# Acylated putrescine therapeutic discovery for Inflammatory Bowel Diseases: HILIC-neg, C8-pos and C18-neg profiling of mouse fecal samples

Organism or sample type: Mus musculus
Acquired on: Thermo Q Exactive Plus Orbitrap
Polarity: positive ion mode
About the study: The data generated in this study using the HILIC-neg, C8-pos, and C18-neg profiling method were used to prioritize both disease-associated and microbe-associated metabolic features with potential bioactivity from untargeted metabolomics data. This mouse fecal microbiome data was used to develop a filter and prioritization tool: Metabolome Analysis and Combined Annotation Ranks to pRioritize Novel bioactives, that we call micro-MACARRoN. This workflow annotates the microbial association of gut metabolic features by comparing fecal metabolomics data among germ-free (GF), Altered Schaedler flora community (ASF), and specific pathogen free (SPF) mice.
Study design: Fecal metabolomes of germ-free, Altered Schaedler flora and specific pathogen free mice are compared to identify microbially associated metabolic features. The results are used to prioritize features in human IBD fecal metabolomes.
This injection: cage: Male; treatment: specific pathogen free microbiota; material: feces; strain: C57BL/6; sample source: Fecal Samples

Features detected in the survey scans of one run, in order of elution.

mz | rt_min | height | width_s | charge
309.167 | 0.74 | 2.2e5 | 3 | -
329.157 | 0.74 | 2.2e5 | 4 | -
455.226 | 0.74 | 2.1e5 | 3 | -
340.233 | 0.74 | 1.1e6 | 3 | 1
486.327 | 0.74 | 3.5e5 | 3 | -
238.141 | 0.74 | 3.3e5 | 3 | -
456.316 | 0.74 | 3.1e5 | 2 | -
267.120 | 0.74 | 3.0e5 | 5 | -
293.063 | 0.74 | 2.4e5 | 4 | -
297.131 | 0.74 | 2.3e5 | 3 | -
291.069 | 0.75 | 3.2e5 | 4 | -
442.301 | 0.75 | 2.6e5 | 3 | -
277.089 | 0.75 | 2.6e5 | 4 | -
252.157 | 0.75 | 2.1e5 | 2 | -
311.121 | 0.75 | 1.1e6 | 5 | 1
244.079 | 0.75 | 1.0e6 | 4 | -
305.084 | 0.75 | 6.4e5 | 4 | 1
381.248 | 0.75 | 4.1e5 | 3 | -
437.126 | 0.75 | 3.3e5 | 5 | -
295.105 | 0.75 | 2.9e5 | 5 | -
406.131 | 0.75 | 2.8e5 | 4 | -
281.111 | 0.76 | 2.6e5 | 5 | -
237.084 | 0.76 | 3.4e5 | 5 | -
416.134 | 0.77 | 2.2e5 | 18 | -
252.045 | 0.84 | 4.7e5 | 123 | 1
417.201 | 2.19 | 3.0e5 | 9 | -
439.183 | 2.20 | 4.8e5 | 9 | -
278.232 | 2.46 | 4.2e5 | 32 | 1
246.206 | 2.46 | 2.4e5 | 31 | 1
449.153 | 2.71 | 7.8e5 | 158 | 1
473.239 | 2.77 | 5.7e5 | 4 | 1
443.228 | 2.78 | 8.9e5 | 4 | 1
385.211 | 2.78 | 7.6e5 | 6 | 1
407.193 | 2.78 | 4.0e5 | 6 | 1
273.123 | 2.80 | 4.6e5 | 12 | 1
295.105 | 2.80 | 5.8e5 | 13 | 1
430.210 | 2.83 | 9.6e5 | 7 | 1
447.236 | 2.83 | 2.5e5 | 6 | 1
452.192 | 2.83 | 2.2e5 | 7 | 1
287.146 | 2.85 | 4.0e5 | 11 | -
265.164 | 2.86 | 7.0e5 | 10 | -
238.067 | 2.92 | 3.8e5 | 160 | -
400.254 | 2.94 | 2.4e5 | 7 | -
243.087 | 2.95 | 2.4e5 | 5 | 1
306.263 | 2.99 | 3.9e5 | 5 | 1
639.323 | 3.00 | 5.0e5 | 7 | 1
309.190 | 3.00 | 3.1e5 | 6 | 1
628.299 | 3.01 | 4.0e5 | 4 | 1
255.112 | 3.01 | 2.7e5 | 5 | 1
606.317 | 3.01 | 2.4e5 | 4 | 1
318.191 | 3.01 | 2.2e5 | 14 | -
533.296 | 3.02 | 4.0e5 | 10 | 1
433.173 | 3.03 | 2.6e5 | 4 | 1
384.222 | 3.03 | 2.3e5 | 6 | -
535.276 | 3.04 | 4.4e5 | 6 | 1
441.201 | 3.05 | 7.5e5 | 3 | 1
325.154 | 3.07 | 9.3e5 | 4 | 1
347.136 | 3.07 | 6.1e5 | 4 | 1
598.335 | 3.08 | 3.8e5 | 5 | -
549.291 | 3.09 | 1.1e6 | 6 | 1
341.170 | 3.11 | 1.1e6 | 4 | 1
370.243 | 3.11 | 6.2e5 | 6 | 1
511.255 | 3.12 | 8.0e5 | 4 | 1
612.304 | 3.12 | 6.5e5 | 3 | 1
590.322 | 3.12 | 3.8e5 | 3 | -
568.313 | 3.12 | 2.6e5 | 5 | 1
505.279 | 3.12 | 9.6e5 | 5 | 1
233.078 | 3.13 | 2.5e5 | 7 | 1
488.252 | 3.13 | 6.0e5 | 5 | 1
448.207 | 3.13 | 2.4e5 | 4 | 1
621.313 | 3.15 | 8.5e5 | 5 | 1
572.273 | 3.16 | 2.6e5 | 5 | 1
375.213 | 3.16 | 2.5e5 | 6 | 1
414.269 | 3.16 | 7.3e5 | 5 | 1
334.186 | 3.17 | 6.4e5 | 6 | 1
477.270 | 3.18 | 5.3e5 | 4 | 1
339.141 | 3.18 | 3.3e5 | 6 | 1
410.253 | 3.18 | 2.6e5 | 3 | 1
227.125 | 3.20 | 2.6e5 | 5 | -
309.159 | 3.21 | 7.1e5 | 4 | 1
458.295 | 3.21 | 5.8e5 | 5 | 1
320.279 | 3.21 | 2.7e5 | 4 | 1
331.141 | 3.21 | 2.6e5 | 3 | 1
309.087 | 3.21 | 2.2e5 | 4 | -
591.318 | 3.23 | 6.2e5 | 3 | 1
567.281 | 3.23 | 3.4e5 | 15 | 1
345.188 | 3.23 | 1.3e6 | 5 | 1
348.144 | 3.23 | 3.0e5 | 3 | 1
593.333 | 3.24 | 7.6e5 | 3 | 1
398.238 | 3.25 | 4.9e5 | 5 | -
377.279 | 3.25 | 2.8e5 | 7 | -
502.322 | 3.26 | 3.8e5 | 5 | 1
321.109 | 3.26 | 5.5e5 | 3 | 1
299.127 | 3.26 | 2.3e5 | 3 | 1
611.266 | 3.27 | 1.3e6 | 3 | 1
531.310 | 3.27 | 2.5e5 | 3 | 1
238.141 | 3.28 | 2.4e5 | 4 | -
277.128 | 3.28 | 4.5e5 | 5 | 1
327.141 | 3.28 | 3.7e5 | 9 | 1
442.264 | 3.28 | 3.3e5 | 4 | -
546.348 | 3.28 | 2.2e5 | 5 | -
395.290 | 3.29 | 2.3e5 | 8 | 1
384.259 | 3.30 | 1.0e6 | 5 | 1
367.232 | 3.30 | 3.3e5 | 5 | 1
507.272 | 3.30 | 2.4e5 | 3 | 1
450.233 | 3.31 | 2.2e5 | 3 | 1
254.172 | 3.31 | 6.3e5 | 5 | 1
309.227 | 3.32 | 2.1e5 | 4 | -
563.320 | 3.32 | 7.5e5 | 4 | 1
252.157 | 3.32 | 3.7e5 | 12 | 1
241.140 | 3.33 | 2.3e5 | 11 | -
268.188 | 3.35 | 5.4e5 | 14 | 1
261.109 | 3.35 | 3.0e5 | 9 | -
549.136 | 3.35 | 2.6e5 | 5 | 1
567.317 | 3.37 | 7.2e5 | 4 | -
385.175 | 3.37 | 2.4e5 | 3 | -
472.311 | 3.37 | 1.1e6 | 4 | 1
704.350 | 3.37 | 3.9e5 | 4 | 1
568.320 | 3.38 | 2.4e5 | 4 | 1
334.295 | 3.38 | 2.2e5 | 3 | 1
561.290 | 3.39 | 3.5e5 | 4 | 1
686.339 | 3.39 | 3.0e5 | 3 | 1
238.177 | 3.39 | 2.6e5 | 10 | -
612.371 | 3.39 | 3.2e5 | 3 | 2
458.228 | 3.39 | 2.2e5 | 4 | -
412.253 | 3.40 | 3.6e5 | 6 | -
547.311 | 3.40 | 6.0e5 | 4 | -
516.337 | 3.41 | 7.1e5 | 4 | 1
541.265 | 3.42 | 1.1e6 | 3 | 1
595.273 | 3.42 | 3.0e5 | 3 | 1
367.210 | 3.42 | 2.7e5 | 17 | -
573.291 | 3.43 | 7.7e5 | 3 | 1
563.247 | 3.43 | 6.4e5 | 2 | 1
603.302 | 3.43 | 1.3e6 | 3 | 1
625.283 | 3.43 | 7.5e5 | 2 | 1
542.251 | 3.43 | 5.0e5 | 4 | 1
397.256 | 3.43 | 2.3e5 | 19 | -
635.264 | 3.43 | 2.3e5 | 3 | -
565.263 | 3.43 | 2.2e5 | 5 | -
480.277 | 3.44 | 1.1e6 | 5 | 1
462.267 | 3.44 | 6.6e5 | 3 | 1
561.326 | 3.44 | 4.9e5 | 3 | 1
630.308 | 3.44 | 4.7e5 | 2 | 2
656.183 | 3.44 | 4.7e5 | 3 | 1
651.228 | 3.44 | 4.6e5 | 4 | 1
560.363 | 3.44 | 4.5e5 | 3 | 1
520.270 | 3.44 | 3.7e5 | 3 | 1
651.359 | 3.44 | 3.4e5 | 7 | -
596.255 | 3.44 | 3.1e5 | 3 | 1
369.225 | 3.44 | 2.9e5 | 5 | -
456.280 | 3.44 | 5.1e5 | 4 | -
640.219 | 3.44 | 3.2e5 | 3 | -
583.310 | 3.44 | 2.5e5 | 2 | -
662.200 | 3.44 | 4.4e5 | 4 | -
604.389 | 3.44 | 2.6e5 | 4 | 1
577.262 | 3.44 | 2.3e5 | 5 | -
450.284 | 3.45 | 4.1e5 | 3 | 1
596.343 | 3.46 | 3.7e5 | 4 | 1
314.232 | 3.46 | 3.0e5 | 8 | -
395.240 | 3.46 | 2.1e5 | 8 | -
438.284 | 3.46 | 9.3e5 | 3 | -
511.255 | 3.46 | 8.1e5 | 3 | 1
533.237 | 3.46 | 2.6e5 | 3 | -
553.338 | 3.47 | 6.4e5 | 6 | 1
230.175 | 3.47 | 6.0e5 | 3 | -
567.281 | 3.47 | 3.5e5 | 9 | -
621.363 | 3.47 | 3.2e5 | 3 | 1
533.270 | 3.47 | 2.4e5 | 3 | 1
516.299 | 3.48 | 5.2e5 | 5 | 1
539.285 | 3.48 | 3.3e5 | 3 | -
410.220 | 3.48 | 3.8e5 | 4 | 1
268.188 | 3.49 | 1.2e6 | 4 | 1
555.281 | 3.49 | 5.0e5 | 6 | 1
261.109 | 3.51 | 2.9e5 | 5 | -
400.269 | 3.52 | 6.1e5 | 3 | -
538.302 | 3.52 | 8.1e5 | 3 | 1
238.177 | 3.52 | 4.6e5 | 3 | 1
298.178 | 3.52 | 3.6e5 | 5 | -
348.310 | 3.52 | 2.2e5 | 4 | -
530.353 | 3.53 | 1.2e6 | 3 | 1
251.180 | 3.53 | 3.6e5 | 6 | -
318.274 | 3.53 | 2.6e5 | 6 | -
574.379 | 3.55 | 7.5e5 | 3 | 1
557.296 | 3.55 | 3.0e5 | 3 | 1
543.279 | 3.55 | 2.9e5 | 3 | 1
279.093 | 3.55 | 2.9e5 | 4 | 1
362.217 | 3.55 | 3.1e5 | 12 | 1
618.405 | 3.57 | 4.9e5 | 3 | 1
246.242 | 3.57 | 6.1e5 | 3 | 1
298.198 | 3.57 | 6.0e5 | 7 | -
381.311 | 3.57 | 5.6e5 | 3 | 1
470.296 | 3.57 | 4.0e5 | 6 | -
386.290 | 3.57 | 3.2e5 | 3 | 1
254.173 | 3.57 | 3.0e5 | 3 | -
633.348 | 3.57 | 2.6e5 | 7 | 1
466.236 | 3.57 | 4.2e5 | 3 | 1
232.191 | 3.57 | 2.9e5 | 3 | -
662.431 | 3.58 | 2.9e5 | 3 | -
545.333 | 3.58 | 1.1e6 | 3 | 1
442.316 | 3.58 | 6.4e5 | 11 | 1
603.302 | 3.58 | 2.9e5 | 3 | 1
225.196 | 3.58 | 2.4e5 | 3 | -
514.322 | 3.59 | 3.8e5 | 4 | 1
498.324 | 3.59 | 3.5e5 | 4 | 1
241.140 | 3.59 | 2.8e5 | 9 | -
536.302 | 3.60 | 2.3e5 | 3 | 1
422.256 | 3.60 | 2.3e5 | 3 | -
439.290 | 3.60 | 1.1e6 | 4 | 1
412.236 | 3.60 | 8.5e5 | 5 | -
386.253 | 3.61 | 9.6e5 | 5 | -
662.375 | 3.61 | 2.3e5 | 6 | -
359.269 | 3.61 | 3.1e5 | 3 | 1
471.240 | 3.61 | 2.8e5 | 2 | 1
358.258 | 3.61 | 2.3e5 | 3 | -
256.190 | 3.61 | 2.8e5 | 4 | -
461.271 | 3.62 | 1.3e6 | 3 | 1
509.356 | 3.62 | 3.0e5 | 2 | -
277.143 | 3.62 | 2.1e5 | 5 | -
240.195 | 3.63 | 7.0e5 | 8 | 1
384.274 | 3.63 | 5.1e5 | 7 | 1
464.283 | 3.63 | 2.9e5 | 3 | 1
318.274 | 3.64 | 3.7e5 | 3 | -
460.243 | 3.64 | 3.5e5 | 8 | 1
279.093 | 3.64 | 2.5e5 | 3 | -
298.177 | 3.64 | 4.9e5 | 3 | -
401.337 | 3.64 | 2.9e5 | 7 | -
563.289 | 3.65 | 7.3e5 | 4 | 1
504.262 | 3.65 | 1.3e6 | 2 | 1
588.395 | 3.65 | 1.0e6 | 3 | 1
243.195 | 3.65 | 7.8e5 | 3 | 1
378.212 | 3.65 | 5.2e5 | 5 | 1
487.287 | 3.65 | 5.8e5 | 3 | 1
234.185 | 3.65 | 2.8e5 | 3 | -
450.306 | 3.65 | 2.3e5 | 3 | -
333.263 | 3.66 | 2.9e5 | 3 | -
321.169 | 3.66 | 2.4e5 | 3 | -
512.273 | 3.66 | 1.2e6 | 3 | 1
455.261 | 3.66 | 3.7e5 | 3 | 1
383.242 | 3.66 | 3.3e5 | 4 | -
363.252 | 3.66 | 2.4e5 | 4 | -
632.421 | 3.67 | 7.7e5 | 3 | 1
403.245 | 3.67 | 4.0e5 | 4 | 1
316.248 | 3.68 | 5.5e5 | 4 | 1
676.447 | 3.68 | 4.4e5 | 3 | 1
345.242 | 3.68 | 3.6e5 | 3 | 1
326.232 | 3.68 | 3.6e5 | 3 | -
305.174 | 3.68 | 3.0e5 | 3 | -
466.316 | 3.68 | 1.0e6 | 3 | 1
253.143 | 3.68 | 3.2e5 | 4 | -
512.342 | 3.68 | 2.6e5 | 4 | -
531.316 | 3.68 | 2.2e5 | 3 | -
369.253 | 3.68 | 2.2e5 | 3 | 2
251.000 | 3.69 | 9.4e5 | 3 | -
252.997 | 3.69 | 5.8e5 | 3 | -
398.289 | 3.69 | 5.7e5 | 4 | 1
348.274 | 3.69 | 3.4e5 | 5 | -
530.316 | 3.69 | 2.9e5 | 7 | -
545.308 | 3.69 | 2.9e5 | 15 | -
427.266 | 3.69 | 2.9e5 | 7 | -
555.317 | 3.69 | 2.9e5 | 2 | 1
371.240 | 3.69 | 3.2e5 | 6 | -
386.253 | 3.70 | 1.1e6 | 3 | 1
242.175 | 3.70 | 5.6e5 | 10 | -
279.216 | 3.70 | 3.1e5 | 3 | -
528.337 | 3.70 | 2.9e5 | 5 | -
301.198 | 3.70 | 2.4e5 | 3 | -
529.313 | 3.71 | 9.0e5 | 7 | -
223.169 | 3.71 | 3.3e5 | 16 | -
562.304 | 3.71 | 2.9e5 | 3 | -
377.279 | 3.71 | 7.9e5 | 4 | 1
405.263 | 3.71 | 2.2e5 | 7 | -
399.261 | 3.72 | 2.7e5 | 3 | 1
382.258 | 3.72 | 2.7e5 | 3 | -
390.357 | 3.72 | 2.5e5 | 10 | -
281.191 | 3.72 | 2.3e5 | 4 | -
519.313 | 3.73 | 6.6e5 | 4 | 1
497.331 | 3.73 | 4.1e5 | 4 | -
225.091 | 3.73 | 2.1e5 | 6 | -
417.272 | 3.73 | 6.7e5 | 3 | 1
383.267 | 3.73 | 3.9e5 | 3 | -
395.290 | 3.73 | 1.3e6 | 3 | 1
585.327 | 3.73 | 4.4e5 | 3 | 1
428.300 | 3.74 | 5.4e5 | 3 | 1
597.328 | 3.74 | 1.0e6 | 4 | 1
619.309 | 3.74 | 4.2e5 | 3 | 1
553.295 | 3.74 | 2.1e5 | 3 | -
553.338 | 3.75 | 7.8e5 | 7 | -
548.325 | 3.75 | 3.9e5 | 4 | -
491.311 | 3.75 | 2.5e5 | 3 | -
573.291 | 3.75 | 3.3e5 | 3 | 1
613.300 | 3.75 | 3.2e5 | 3 | 1
542.283 | 3.75 | 3.2e5 | 6 | 1
421.304 | 3.75 | 2.8e5 | 2 | -
355.246 | 3.76 | 7.7e5 | 3 | 1
223.063 | 3.76 | 7.0e5 | 3 | -
399.321 | 3.76 | 4.0e5 | 3 | 1
339.177 | 3.76 | 3.9e5 | 3 | -
317.172 | 3.76 | 1.2e6 | 5 | 1
646.436 | 3.76 | 9.7e5 | 3 | 1
531.329 | 3.76 | 4.7e5 | 7 | 1
388.305 | 3.76 | 4.6e5 | 2 | -
554.341 | 3.76 | 3.1e5 | 5 | -
231.159 | 3.76 | 2.5e5 | 3 | -
425.289 | 3.76 | 2.5e5 | 3 | -
569.333 | 3.76 | 2.5e5 | 4 | -
376.261 | 3.77 | 3.2e5 | 3 | 2
690.462 | 3.77 | 5.3e5 | 3 | 1
227.164 | 3.77 | 3.9e5 | 7 | -
311.185 | 3.77 | 3.2e5 | 8 | -
414.321 | 3.78 | 5.6e5 | 3 | 1
227.200 | 3.78 | 4.4e5 | 5 | -
397.305 | 3.78 | 4.3e5 | 8 | -
734.489 | 3.78 | 2.4e5 | 3 | -
398.274 | 3.78 | 3.6e5 | 3 | 2
309.205 | 3.78 | 2.9e5 | 16 | -
283.189 | 3.78 | 2.4e5 | 9 | -
586.379 | 3.78 | 2.2e5 | 5 | -
447.271 | 3.79 | 6.6e5 | 4 | 1
380.225 | 3.79 | 3.7e5 | 3 | 1
602.306 | 3.79 | 3.4e5 | 3 | -
371.240 | 3.79 | 3.3e5 | 3 | -
422.170 | 3.79 | 2.7e5 | 3 | -
514.291 | 3.79 | 2.7e5 | 3 | -
420.287 | 3.79 | 2.2e5 | 3 | -
353.229 | 3.79 | 8.2e5 | 11 | 1
371.257 | 3.79 | 6.6e5 | 10 | 1
353.247 | 3.79 | 5.9e5 | 5 | 1
359.326 | 3.79 | 4.7e5 | 3 | -
510.257 | 3.79 | 4.6e5 | 5 | 1
295.190 | 3.79 | 4.3e5 | 4 | -
527.197 | 3.79 | 3.7e5 | 2 | -
430.264 | 3.79 | 3.3e5 | 6 | -
511.233 | 3.79 | 3.0e5 | 2 | -
563.321 | 3.79 | 2.8e5 | 9 | -
570.383 | 3.79 | 2.4e5 | 3 | 1
305.279 | 3.79 | 2.3e5 | 4 | -
906.496 | 3.80 | 5.0e5 | 3 | 1
994.521 | 3.80 | 5.0e5 | 2 | 1
533.215 | 3.80 | 4.4e5 | 2 | 1
285.206 | 3.80 | 4.3e5 | 4 | -
267.195 | 3.80 | 3.8e5 | 14 | -
242.284 | 3.80 | 3.7e5 | 2 | -
624.288 | 3.80 | 2.3e5 | 3 | -
253.179 | 3.80 | 6.1e5 | 6 | -
934.490 | 3.80 | 2.5e5 | 4 | -
281.211 | 3.80 | 2.4e5 | 8 | -
919.521 | 3.80 | 2.2e5 | 4 | -
374.199 | 3.80 | 2.1e5 | 3 | -
429.260 | 3.81 | 1.2e6 | 6 | -
332.289 | 3.81 | 6.1e5 | 4 | -
442.316 | 3.81 | 6.0e5 | 7 | -
243.159 | 3.81 | 4.6e5 | 6 | -
299.221 | 3.81 | 3.0e5 | 8 | -
533.344 | 3.81 | 3.0e5 | 12 | 1
480.314 | 3.81 | 3.0e5 | 4 | -
504.312 | 3.81 | 2.9e5 | 5 | -
492.331 | 3.81 | 2.4e5 | 4 | -
302.232 | 3.81 | 2.1e5 | 3 | -
227.211 | 3.81 | 2.4e5 | 4 | -
375.321 | 3.81 | 2.2e5 | 4 | -
225.148 | 3.81 | 3.8e5 | 7 | -
273.205 | 3.81 | 2.9e5 | 3 | -
307.190 | 3.82 | 5.9e5 | 4 | 1
289.179 | 3.82 | 1.2e6 | 3 | 1
408.283 | 3.82 | 6.6e5 | 5 | -
329.172 | 3.82 | 5.5e5 | 4 | 1
914.564 | 3.82 | 3.9e5 | 5 | -
562.286 | 3.82 | 3.6e5 | 3 | 1
318.300 | 3.82 | 3.3e5 | 3 | -
464.319 | 3.82 | 2.6e5 | 4 | -
267.156 | 3.82 | 2.5e5 | 3 | -
837.547 | 3.83 | 1.1e6 | 5 | 1
363.300 | 3.83 | 1.1e6 | 2 | 1
577.355 | 3.83 | 6.1e5 | 3 | 1
256.299 | 3.83 | 4.6e5 | 3 | -
351.214 | 3.83 | 3.7e5 | 8 | -
527.298 | 3.83 | 3.4e5 | 14 | 1
241.179 | 3.83 | 2.6e5 | 11 | -
737.459 | 3.83 | 2.5e5 | 3 | 1
469.294 | 3.83 | 2.5e5 | 7 | -
352.284 | 3.83 | 2.5e5 | 3 | -
306.182 | 3.83 | 2.4e5 | 3 | -
489.320 | 3.83 | 3.0e5 | 11 | -
453.299 | 3.83 | 2.7e5 | 8 | -
265.178 | 3.83 | 2.6e5 | 18 | -
441.339 | 3.83 | 2.4e5 | 5 | -
487.304 | 3.83 | 2.3e5 | 8 | -
411.320 | 3.83 | 2.2e5 | 4 | -
901.534 | 3.84 | 2.1e5 | 3 | -
660.452 | 3.84 | 9.8e5 | 3 | 1
564.319 | 3.84 | 5.6e5 | 4 | 1
589.299 | 3.84 | 4.7e5 | 3 | 1
507.262 | 3.84 | 3.3e5 | 4 | -
313.216 | 3.84 | 3.2e5 | 3 | -
301.284 | 3.84 | 2.9e5 | 6 | -
643.401 | 3.84 | 2.6e5 | 3 | 2
499.302 | 3.84 | 2.1e5 | 14 | -
337.252 | 3.85 | 1.3e6 | 3 | 1
551.322 | 3.85 | 6.1e5 | 3 | 1
493.246 | 3.85 | 5.8e5 | 4 | 1
